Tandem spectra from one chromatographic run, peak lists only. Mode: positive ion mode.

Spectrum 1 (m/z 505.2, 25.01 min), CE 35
150.0:1 | 228.1:1 | 261.0:3 | 279.2:100 | 340.3:1 | 377.3:2 | 424.7:3 | 433.3:1 | 441.8:4 | 489.1:1

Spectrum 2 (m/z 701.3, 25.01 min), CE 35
302.1:33 | 443.2:22 | 465.7:24 | 475.0:94 | 536.2:27 | 604.5:100 | 682.9:15

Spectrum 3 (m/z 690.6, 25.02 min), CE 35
268.2:96 | 344.1:23 | 527.1:22 | 535.1:43 | 559.1:18 | 575.1:19 | 644.9:55 | 647.1:32 | 654.4:39 | 660.2:100

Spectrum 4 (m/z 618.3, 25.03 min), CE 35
371.3:7 | 440.5:6 | 451.5:10 | 452.5:10 | 453.2:20 | 535.9:7 | 574.1:7 | 599.6:20 | 600.5:100 | 601.5:12

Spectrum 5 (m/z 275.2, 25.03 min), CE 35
102.0:7 | 114.0:6 | 115.0:9 | 158.1:11 | 175.1:100 | 215.1:42 | 216.2:26 | 241.2:18 | 257.2:43 | 258.2:14

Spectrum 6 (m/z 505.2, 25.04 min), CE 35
150.2:3 | 261.0:2 | 262.4:1 | 279.1:100 | 312.2:1 | 339.2:2 | 340.4:1 | 487.5:2 | 488.9:2

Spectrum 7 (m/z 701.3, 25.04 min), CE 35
377.0:17 | 445.6:16 | 475.2:100 | 479.1:13 | 526.1:21 | 536.0:19 | 576.6:12 | 610.0:14 | 618.2:15 | 683.6:12

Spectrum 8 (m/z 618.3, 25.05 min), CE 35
294.1:7 | 355.3:5 | 386.3:8 | 453.3:20 | 472.3:5 | 485.9:13 | 535.1:10 | 548.5:11 | 573.7:6 | 600.5:100

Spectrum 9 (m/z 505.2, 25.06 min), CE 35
149.9:3 | 258.2:1 | 261.1:2 | 279.1:100 | 486.4:1 | 487.4:2 | 495.7:2

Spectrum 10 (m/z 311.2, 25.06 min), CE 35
129.0:43 | 130.1:5 | 147.1:11 | 248.2:6 | 250.2:5 | 251.2:5 | 265.0:2 | 275.2:27 | 293.2:100 | 294.1:10

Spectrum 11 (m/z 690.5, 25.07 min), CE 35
258.2:78 | 317.1:46 | 433.6:100 | 524.1:46 | 525.0:52 | 539.1:58

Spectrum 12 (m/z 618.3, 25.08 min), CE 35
227.3:6 | 248.9:4 | 393.2:2 | 394.7:2 | 415.3:6 | 528.3:4 | 566.4:5 | 599.5:2 | 600.4:100 | 601.3:2

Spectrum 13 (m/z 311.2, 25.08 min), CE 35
129.0:42 | 130.1:3 | 147.0:12 | 248.1:8 | 250.2:4 | 251.2:3 | 265.1:2 | 275.2:28 | 293.2:100 | 294.2:10

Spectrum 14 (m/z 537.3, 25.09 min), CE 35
293.6:5 | 311.3:100 | 372.0:3 | 464.2:6 | 493.5:6 | 519.4:2

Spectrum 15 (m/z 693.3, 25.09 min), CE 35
274.2:3 | 310.1:12 | 366.2:3 | 467.0:8 | 472.2:46 | 485.0:13 | 593.8:3 | 657.2:6 | 674.5:4 | 675.3:100

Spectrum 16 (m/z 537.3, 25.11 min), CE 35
293.2:3 | 311.2:100 | 369.1:2 | 370.9:1 | 372.2:2 | 455.6:1 | 500.9:2 | 502.5:1 | 519.7:3 | 525.1:2

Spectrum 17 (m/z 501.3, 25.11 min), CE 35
185.0:8 | 203.1:20 | 254.1:4 | 256.2:8 | 299.1:100 | 317.2:70 | 396.2:6 | 441.3:4 | 483.3:43 | 484.4:32

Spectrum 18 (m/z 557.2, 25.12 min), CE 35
279.1:100 | 312.1:12 | 344.2:12 | 391.0:17 | 428.3:9 | 441.7:7 | 475.3:7 | 498.6:9 | 515.4:9 | 538.8:15

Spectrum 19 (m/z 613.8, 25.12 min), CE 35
342.1:11 | 382.2:25 | 431.3:15 | 447.2:8 | 448.3:9 | 453.3:26 | 482.2:7 | 524.4:100 | 525.5:17 | 595.3:25

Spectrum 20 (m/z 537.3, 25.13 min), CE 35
293.3:3 | 311.2:100 | 371.4:2 | 372.2:1 | 519.5:2

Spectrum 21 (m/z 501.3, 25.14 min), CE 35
185.0:14 | 203.2:26 | 298.5:16 | 299.2:100 | 300.0:5 | 317.1:99 | 396.4:10 | 441.2:7 | 483.3:45 | 484.3:31

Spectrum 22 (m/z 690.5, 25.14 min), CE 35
384.7:48 | 423.3:58 | 525.3:82 | 549.7:35 | 559.4:93 | 585.4:74 | 593.6:92 | 626.3:100 | 659.8:39 | 672.7:44

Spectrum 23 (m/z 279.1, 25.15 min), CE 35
103.9:5 | 105.1:4 | 133.0:15 | 134.0:13 | 150.0:83 | 150.9:100 | 235.3:7 | 236.4:3 | 262.2:9 | 263.1:19

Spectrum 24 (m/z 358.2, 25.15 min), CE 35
132.0:5 | 211.2:1 | 227.1:100 | 324.3:1 | 340.2:5

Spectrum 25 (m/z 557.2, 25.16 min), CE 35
279.1:100 | 312.2:21 | 331.2:7 | 344.3:20 | 391.0:33 | 429.2:8 | 501.3:8 | 510.9:7 | 526.0:6 | 539.2:6

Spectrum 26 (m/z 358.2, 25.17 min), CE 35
132.0:5 | 227.1:100 | 312.2:1 | 339.8:3

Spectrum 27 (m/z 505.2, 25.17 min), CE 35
279.1:100 | 280.1:98 | 341.3:8 | 391.3:5 | 395.1:3 | 416.3:6 | 433.4:4 | 480.7:3 | 488.4:11 | 493.8:4

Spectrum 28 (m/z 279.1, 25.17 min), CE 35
104.1:3 | 105.0:2 | 132.9:12 | 134.0:17 | 149.9:86 | 151.0:100 | 217.2:3 | 235.2:3 | 262.1:10 | 263.1:20

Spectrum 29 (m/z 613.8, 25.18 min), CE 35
334.9:10 | 342.3:16 | 382.2:25 | 431.2:21 | 448.1:12 | 453.3:49 | 524.3:100 | 525.3:38 | 595.4:17 | 596.3:7

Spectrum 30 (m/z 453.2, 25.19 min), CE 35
181.1:1 | 209.1:12 | 227.1:100 | 409.1:1 | 435.2:3

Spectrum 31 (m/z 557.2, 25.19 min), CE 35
279.1:100 | 312.3:12 | 343.7:6 | 344.6:6 | 390.6:28 | 391.2:25 | 392.4:15 | 443.7:9 | 521.3:20 | 539.0:12

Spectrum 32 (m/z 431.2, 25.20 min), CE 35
199.2:4 | 217.1:100 | 317.8:2 | 357.1:1 | 385.1:4 | 387.1:2 | 413.2:34 | 421.9:12 | 424.7:2

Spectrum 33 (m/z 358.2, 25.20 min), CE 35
131.9:5 | 227.1:100

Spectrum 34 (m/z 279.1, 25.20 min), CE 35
104.8:5 | 132.9:22 | 134.0:19 | 150.0:100 | 151.0:87 | 234.1:2 | 235.2:2 | 236.2:5 | 262.2:12 | 263.0:17

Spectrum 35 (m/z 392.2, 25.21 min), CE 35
120.0:9 | 166.1:56 | 209.1:4 | 227.1:100

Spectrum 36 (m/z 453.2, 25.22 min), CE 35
181.1:2 | 209.1:10 | 227.1:100 | 409.3:2 | 435.0:3

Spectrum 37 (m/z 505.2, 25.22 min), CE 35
262.2:3 | 279.0:51 | 280.1:100 | 292.0:4 | 341.4:4 | 359.9:6 | 390.4:3 | 391.5:14 | 424.3:3 | 483.1:6

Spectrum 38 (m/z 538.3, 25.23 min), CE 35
240.2:2 | 294.3:4 | 311.2:16 | 312.3:100 | 321.2:3 | 372.2:2 | 373.2:14 | 405.4:3 | 490.6:4 | 520.4:4

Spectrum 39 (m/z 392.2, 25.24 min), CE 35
119.9:7 | 166.0:53 | 209.1:4 | 227.1:100

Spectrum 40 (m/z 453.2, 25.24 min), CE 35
181.0:3 | 209.1:8 | 227.1:100 | 391.4:1 | 409.4:2 | 435.1:3

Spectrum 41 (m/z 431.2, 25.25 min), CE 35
199.1:4 | 217.1:100 | 319.2:2 | 333.8:3 | 374.9:3 | 384.8:2 | 385.4:3 | 387.4:2 | 413.2:52 | 422.4:2

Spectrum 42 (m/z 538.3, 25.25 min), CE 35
197.3:2 | 276.3:2 | 311.3:15 | 312.3:100 | 408.8:2 | 440.3:4 | 441.7:8 | 455.3:3 | 500.2:2 | 503.4:4

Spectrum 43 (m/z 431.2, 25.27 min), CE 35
199.1:4 | 217.0:100 | 266.2:1 | 317.7:2 | 385.2:12 | 386.4:1 | 387.4:3 | 413.3:30 | 422.3:4

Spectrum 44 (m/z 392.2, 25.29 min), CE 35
120.0:6 | 120.9:10 | 148.9:1 | 166.0:68 | 167.1:45 | 209.1:3 | 227.1:100 | 228.1:95 | 336.8:4 | 375.4:2

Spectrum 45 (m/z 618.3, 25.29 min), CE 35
292.1:9 | 308.0:10 | 334.2:7 | 341.2:12 | 411.3:11 | 536.4:10 | 539.0:9 | 600.6:30 | 601.5:100 | 602.5:8

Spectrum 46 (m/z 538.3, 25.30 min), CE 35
169.1:3 | 213.2:4 | 260.7:4 | 311.3:16 | 312.3:100 | 383.1:3 | 406.4:3 | 458.3:3 | 477.7:3 | 503.2:3

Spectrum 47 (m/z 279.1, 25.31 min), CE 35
104.0:4 | 133.0:15 | 150.0:100 | 216.1:1 | 261.2:4 | 262.2:9

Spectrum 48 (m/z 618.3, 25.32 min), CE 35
333.2:13 | 354.4:12 | 386.7:14 | 409.4:12 | 453.3:21 | 557.7:14 | 583.4:15 | 593.4:14 | 601.4:100 | 602.5:15

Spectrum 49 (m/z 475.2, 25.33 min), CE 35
249.1:100

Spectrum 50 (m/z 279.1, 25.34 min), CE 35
104.0:4 | 132.9:17 | 150.1:100 | 216.1:3 | 261.1:3 | 262.1:12

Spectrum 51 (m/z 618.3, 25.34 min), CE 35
306.1:25 | 358.5:15 | 371.4:21 | 454.1:21 | 469.1:26 | 486.5:14 | 514.3:13 | 521.5:12 | 601.3:100 | 602.7:53

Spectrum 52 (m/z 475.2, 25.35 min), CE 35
249.1:100

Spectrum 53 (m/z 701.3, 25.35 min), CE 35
254.3:9 | 475.3:100 | 476.1:63

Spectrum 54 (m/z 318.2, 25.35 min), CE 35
129.0:35 | 130.0:46 | 144.0:3 | 147.0:100 | 213.1:5 | 219.1:4 | 256.1:5 | 260.9:4 | 282.3:12 | 300.2:32

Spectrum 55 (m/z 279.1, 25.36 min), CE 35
104.0:4 | 133.0:13 | 150.0:100 | 216.1:3 | 261.1:3 | 262.1:11

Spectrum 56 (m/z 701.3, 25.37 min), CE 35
249.1:5 | 462.2:5 | 475.2:100 | 536.3:4 | 603.1:4 | 611.1:4 | 643.3:14 | 664.9:3 | 666.4:3 | 675.6:3

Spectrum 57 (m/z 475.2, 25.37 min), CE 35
249.2:100 | 456.5:1

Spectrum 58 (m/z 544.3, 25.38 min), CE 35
300.2:6 | 316.4:2 | 317.6:9 | 318.4:100 | 373.2:18 | 374.3:11 | 432.4:6 | 498.0:3 | 524.7:5 | 526.0:8

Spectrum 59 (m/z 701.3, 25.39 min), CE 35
249.2:12 | 447.1:6 | 471.1:4 | 475.2:100 | 480.3:6 | 535.1:7 | 536.1:11 | 587.1:5 | 611.3:4 | 682.9:19

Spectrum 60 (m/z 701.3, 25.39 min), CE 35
335.2:11 | 457.1:12 | 458.5:6 | 475.2:49 | 476.2:100 | 537.3:7 | 622.0:7 | 656.9:7 | 677.9:8 | 686.7:7

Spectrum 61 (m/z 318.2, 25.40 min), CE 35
129.0:39 | 130.1:27 | 147.0:100 | 171.9:5 | 189.1:2 | 213.1:9 | 233.1:6 | 242.9:2 | 282.3:6 | 300.3:29

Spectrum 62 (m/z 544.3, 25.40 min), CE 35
317.9:34 | 318.5:100 | 372.9:5 | 374.4:19 | 379.1:9 | 432.4:12 | 454.4:8 | 508.4:6 | 526.5:9 | 528.4:35

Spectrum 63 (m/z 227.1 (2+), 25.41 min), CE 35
116.0:18 | 181.1:13 | 209.1:100

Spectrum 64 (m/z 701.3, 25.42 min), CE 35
207.9:3 | 429.0:5 | 475.1:100 | 498.6:3 | 501.0:2 | 536.1:11 | 587.8:2 | 621.2:2 | 665.2:3 | 683.0:3

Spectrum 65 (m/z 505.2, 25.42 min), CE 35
150.1:2 | 279.1:100 | 487.3:4

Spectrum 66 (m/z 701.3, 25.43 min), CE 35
248.8:17 | 253.2:12 | 430.5:18 | 475.4:100 | 476.2:48 | 488.3:12 | 519.3:12 | 536.5:16 | 665.1:10 | 684.0:10

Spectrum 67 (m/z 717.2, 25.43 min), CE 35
371.3:29 | 490.9:43 | 491.5:22 | 522.8:23 | 568.5:22 | 576.3:31 | 577.1:100 | 597.5:42 | 681.1:74 | 699.5:44

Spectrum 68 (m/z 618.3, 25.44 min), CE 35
284.9:5 | 372.4:8 | 392.1:6 | 452.3:5 | 453.0:22 | 470.4:6 | 485.2:11 | 599.4:10 | 600.4:100 | 601.4:17

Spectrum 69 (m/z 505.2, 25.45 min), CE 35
261.1:3 | 279.1:100 | 339.2:2 | 340.5:2 | 391.8:2 | 416.1:1 | 461.0:3 | 469.3:2 | 487.3:7

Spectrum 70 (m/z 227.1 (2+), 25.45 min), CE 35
116.0:21 | 181.1:14 | 209.0:100

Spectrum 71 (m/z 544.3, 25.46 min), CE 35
291.8:4 | 300.5:6 | 318.3:100 | 373.3:22 | 374.3:15 | 430.5:5 | 432.3:8 | 486.4:4 | 526.2:20 | 528.5:8

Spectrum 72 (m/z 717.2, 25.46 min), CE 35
473.2:29 | 490.8:59 | 568.1:29 | 577.0:100 | 577.7:24 | 578.5:10 | 597.6:23 | 606.7:50 | 681.2:13 | 699.2:29

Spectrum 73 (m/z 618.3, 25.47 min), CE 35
392.0:5 | 452.4:10 | 453.1:25 | 485.4:12 | 502.5:4 | 553.8:5 | 599.1:9 | 600.5:100 | 601.4:12 | 610.1:7

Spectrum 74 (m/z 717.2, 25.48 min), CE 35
473.3:19 | 491.3:40 | 551.3:26 | 561.9:19 | 568.2:68 | 576.8:100 | 577.5:20 | 606.3:54 | 680.9:22 | 699.1:20

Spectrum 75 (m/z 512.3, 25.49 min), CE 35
183.1:4 | 210.9:3 | 213.2:1 | 245.5:2 | 251.7:1 | 286.2:100 | 346.9:1 | 381.2:2 | 432.4:2 | 494.5:5

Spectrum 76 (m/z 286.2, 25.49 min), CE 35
183.1:21 | 189.1:3 | 211.0:100

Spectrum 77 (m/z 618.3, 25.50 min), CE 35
332.2:9 | 370.9:45 | 372.4:7 | 392.2:10 | 416.4:13 | 452.5:16 | 453.2:100 | 470.5:26 | 485.6:9 | 600.7:85

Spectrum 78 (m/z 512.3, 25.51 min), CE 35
211.0:1 | 249.5:3 | 281.6:6 | 284.9:2 | 286.2:100 | 336.3:6 | 422.1:1 | 469.4:2 | 494.2:12 | 495.3:8

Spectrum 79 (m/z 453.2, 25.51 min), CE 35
181.1:5 | 209.0:9 | 210.1:5 | 227.1:100 | 228.1:45 | 422.9:1 | 432.3:1 | 434.7:2 | 435.4:1 | 436.1:3

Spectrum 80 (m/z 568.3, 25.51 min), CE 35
342.2:59 | 452.1:12 | 453.3:100 | 477.6:16 | 485.1:26 | 490.0:13 | 507.3:44 | 532.2:13 | 550.4:63 | 551.8:44

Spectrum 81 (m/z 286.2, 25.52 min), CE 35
183.1:18 | 189.1:3 | 211.0:100 | 230.1:1 | 268.2:1

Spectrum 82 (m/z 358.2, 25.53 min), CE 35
132.0:5 | 227.1:100 | 340.3:1

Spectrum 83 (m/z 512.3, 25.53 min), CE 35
211.0:9 | 268.2:1 | 286.1:100 | 347.1:1 | 349.1:1 | 467.9:1 | 494.1:9 | 501.4:3 | 502.3:2

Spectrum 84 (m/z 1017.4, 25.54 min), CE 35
724.2:100 | 771.7:20 | 796.2:24 | 932.7:19 | 999.0:52

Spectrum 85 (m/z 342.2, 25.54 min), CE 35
116.0:100 | 227.1:8 | 292.4:3 | 298.1:3 | 306.3:5 | 313.6:2 | 323.7:6 | 324.4:8 | 326.1:7 | 337.3:4

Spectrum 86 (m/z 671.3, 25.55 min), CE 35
453.2:30 | 488.5:31 | 490.3:29 | 506.3:23 | 526.3:33 | 562.6:42 | 588.0:38 | 625.2:72 | 636.6:25 | 653.1:100

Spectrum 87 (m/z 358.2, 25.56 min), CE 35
132.0:5 | 227.1:100 | 340.2:1

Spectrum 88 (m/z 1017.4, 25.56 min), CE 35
651.2:19 | 724.4:41 | 814.4:64 | 893.4:84 | 911.3:18 | 999.3:100

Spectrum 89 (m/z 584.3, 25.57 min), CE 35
357.3:40 | 358.1:79 | 386.8:19 | 400.6:31 | 419.4:25 | 438.4:24 | 470.6:45 | 479.5:57 | 540.5:100 | 566.1:69

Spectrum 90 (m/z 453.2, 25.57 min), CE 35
181.2:3 | 209.1:4 | 210.1:3 | 227.1:100 | 228.2:48 | 436.2:2

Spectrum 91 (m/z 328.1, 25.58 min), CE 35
310.2:100

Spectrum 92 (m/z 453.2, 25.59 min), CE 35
181.1:3 | 209.1:8 | 227.0:100 | 434.9:2

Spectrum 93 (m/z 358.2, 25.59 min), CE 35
132.1:5 | 227.1:100 | 229.4:1

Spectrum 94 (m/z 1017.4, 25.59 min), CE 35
494.8:28 | 521.2:43 | 635.4:100 | 953.7:80 | 999.4:49

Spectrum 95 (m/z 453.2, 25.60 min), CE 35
181.2:1 | 209.1:8 | 210.1:3 | 227.1:100 | 228.1:30 | 434.5:1 | 435.3:3 | 436.3:2

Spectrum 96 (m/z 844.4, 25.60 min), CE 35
330.1:29 | 618.4:100 | 632.2:11

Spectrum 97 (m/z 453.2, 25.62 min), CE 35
181.0:3 | 209.1:7 | 227.0:100 | 434.8:2

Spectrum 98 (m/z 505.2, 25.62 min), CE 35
279.1:100

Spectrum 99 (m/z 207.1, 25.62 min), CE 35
89.0:11 | 100.6:6 | 119.1:6 | 132.9:56 | 145.1:32 | 151.0:100 | 163.2:7 | 178.8:68 | 187.2:7 | 189.2:33

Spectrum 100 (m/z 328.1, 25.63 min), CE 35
310.1:100

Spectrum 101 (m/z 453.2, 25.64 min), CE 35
181.0:2 | 209.1:7 | 227.1:100 | 435.1:3

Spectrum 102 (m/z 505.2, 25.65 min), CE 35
232.9:1 | 279.1:100

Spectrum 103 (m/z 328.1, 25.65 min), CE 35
310.1:100

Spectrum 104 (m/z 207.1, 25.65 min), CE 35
111.0:15 | 132.9:46 | 144.9:16 | 151.1:64 | 179.0:100 | 189.0:18 | 190.1:7 | 197.8:28

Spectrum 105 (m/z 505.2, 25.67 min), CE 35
279.1:100

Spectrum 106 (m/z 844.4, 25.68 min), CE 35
269.3:55 | 288.2:31 | 350.3:94 | 618.3:75 | 645.0:60 | 826.7:100

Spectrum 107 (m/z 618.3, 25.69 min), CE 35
227.9:35 | 243.4:21 | 372.5:31 | 381.0:28 | 392.5:35 | 453.2:28 | 454.1:40 | 505.5:30 | 536.0:30 | 602.3:100

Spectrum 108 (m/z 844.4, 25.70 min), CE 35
360.5:6 | 411.8:11 | 532.5:17 | 552.5:11 | 569.6:6 | 679.5:26 | 704.7:4 | 716.8:100 | 801.6:10

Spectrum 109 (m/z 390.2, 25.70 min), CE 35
148.0:12 | 215.0:3 | 225.0:5 | 243.1:7 | 354.1:9 | 372.2:100

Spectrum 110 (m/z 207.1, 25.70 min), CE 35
89.0:24 | 133.1:39 | 151.1:100 | 161.1:11 | 162.4:12 | 163.1:21 | 171.2:15 | 178.9:33 | 186.1:8 | 189.0:29

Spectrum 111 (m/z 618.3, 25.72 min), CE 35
393.0:20 | 417.7:24 | 453.9:47 | 471.7:42 | 529.5:36 | 552.7:24 | 565.5:30 | 588.2:22 | 594.4:100 | 600.0:26

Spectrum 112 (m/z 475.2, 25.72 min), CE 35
249.1:100

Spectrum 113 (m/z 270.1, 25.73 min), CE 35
110.0:5 | 156.0:100 | 166.1:2 | 224.1:45 | 252.1:46

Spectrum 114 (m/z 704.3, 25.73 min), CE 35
210.2:25 | 411.3:25 | 446.2:23 | 477.1:25 | 501.2:61 | 521.2:38 | 538.2:35 | 539.0:100 | 546.5:36 | 603.5:27

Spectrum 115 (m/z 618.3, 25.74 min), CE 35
297.2:22 | 409.8:30 | 436.3:40 | 453.3:41 | 454.1:100 | 471.0:47 | 541.5:23 | 592.1:29 | 600.0:23 | 601.7:28

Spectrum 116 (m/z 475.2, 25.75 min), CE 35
249.1:100

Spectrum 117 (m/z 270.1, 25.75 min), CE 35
110.0:6 | 156.0:100 | 166.0:2 | 224.1:46 | 252.0:46

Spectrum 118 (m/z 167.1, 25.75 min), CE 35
120.1:14 | 121.0:100 | 148.8:2 | 149.9:11

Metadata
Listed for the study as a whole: food metagenome, blank sample
Mass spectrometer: LTQ-FT (Thermo Fisher Scientific)
Sample: organism: food metagenome; food: Cheese (Parmesan)
Study: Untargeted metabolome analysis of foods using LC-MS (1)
